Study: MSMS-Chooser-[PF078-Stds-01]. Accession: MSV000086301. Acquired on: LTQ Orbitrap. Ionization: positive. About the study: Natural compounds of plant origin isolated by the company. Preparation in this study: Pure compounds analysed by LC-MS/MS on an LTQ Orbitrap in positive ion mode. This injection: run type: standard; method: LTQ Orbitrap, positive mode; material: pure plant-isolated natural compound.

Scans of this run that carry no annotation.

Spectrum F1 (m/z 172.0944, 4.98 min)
{60.9315, 3},{94.0322, 14},{122.0198, 5},{130.9669, 4},{148.9768, 7},{150.0138, 10},{172.0940, 100}

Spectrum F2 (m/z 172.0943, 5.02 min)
{50.9900, 3},{68.9188, 2},{94.0323, 17},{122.0192, 8},{148.9764, 5},{150.0139, 10},{172.0940, 100}

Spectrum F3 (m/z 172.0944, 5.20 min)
{70.0767, 3},{85.1169, 3},{94.0322, 17},{122.0188, 5},{148.9767, 5},{150.0137, 12},{150.8097, 3},{172.0940, 100}

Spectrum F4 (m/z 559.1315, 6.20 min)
{52.9917, 6},{63.0464, 9},{92.0108, 12},{222.1295, 8},{303.9310, 9},{452.1545, 8},{481.8167, 8},{528.6232, 10},{559.1311, 100}

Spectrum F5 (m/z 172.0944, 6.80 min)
{69.0866, 3},{91.9830, 4},{92.0110, 7},{94.0324, 12},{113.1069, 4},{126.1023, 12},{164.9656, 4},{172.0942, 100}

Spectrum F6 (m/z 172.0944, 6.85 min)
{59.0609, 7},{85.0761, 7},{87.0239, 4},{94.0324, 15},{113.1069, 5},{126.1024, 15},{155.1368, 5},{172.0941, 100}

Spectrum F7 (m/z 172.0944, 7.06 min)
{72.0814, 9},{85.0763, 11},{94.0323, 15},{101.0709, 9},{113.1071, 11},{114.1101, 7},{126.1026, 26},{154.1342, 9},{155.1377, 9},{156.8166, 7},{172.0944, 100}

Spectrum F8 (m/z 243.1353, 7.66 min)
{71.0682, 6},{98.0120, 6},{120.0554, 9},{153.1914, 6},{161.0819, 100},{161.8172, 6},{179.0924, 11},{202.1085, 94},{220.1193, 33},{243.1339, 20}

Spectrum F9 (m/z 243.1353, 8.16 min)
{92.0113, 9},{108.8797, 4},{120.0553, 11},{161.0819, 93},{173.8907, 5},{179.0922, 15},{202.1082, 100},{220.1190, 33},{243.1354, 16}

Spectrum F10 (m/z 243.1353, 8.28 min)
{120.0555, 12},{161.0823, 99},{179.0926, 7},{202.1085, 100},{220.1197, 34},{243.1351, 21}

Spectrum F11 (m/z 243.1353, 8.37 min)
{120.0556, 8},{146.8649, 4},{159.8452, 5},{161.0819, 100},{169.9426, 5},{179.0928, 10},{201.1134, 5},{202.1083, 97},{220.1193, 40},{243.1348, 22}

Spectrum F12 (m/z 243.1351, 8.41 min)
{120.0555, 11},{161.0820, 100},{179.0918, 12},{202.1086, 93},{220.1192, 32},{243.1356, 11}

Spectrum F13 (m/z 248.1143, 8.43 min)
{71.9072, 4},{90.9768, 10},{92.0108, 7},{100.0760, 4},{101.0031, 14},{102.0911, 10},{107.9666, 63},{111.1452, 3},{124.0866, 100},{125.0902, 59},{158.0811, 4},{162.9071, 7}

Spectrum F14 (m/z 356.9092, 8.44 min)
{63.9605, 5},{90.9770, 100},{142.1318, 6},{197.1869, 5},{218.8664, 6},{220.9347, 37},{285.9121, 6},{288.9215, 48},{310.9011, 10},{333.9159, 8}

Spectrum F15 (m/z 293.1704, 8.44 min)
{57.9353, 10},{59.9308, 7},{84.9600, 29},{85.0764, 7},{133.8603, 7},{158.9277, 13},{169.8813, 16},{176.9380, 6},{180.8730, 8},{186.8835, 8},{186.9225, 6},{189.1231, 11},{204.8949, 12},{204.9332, 6},{212.8633, 6},{230.8741, 48},{232.9278, 30},{250.9381, 22},{269.9944, 10},{270.8691, 18},{288.8792, 30},{293.1704, 100}
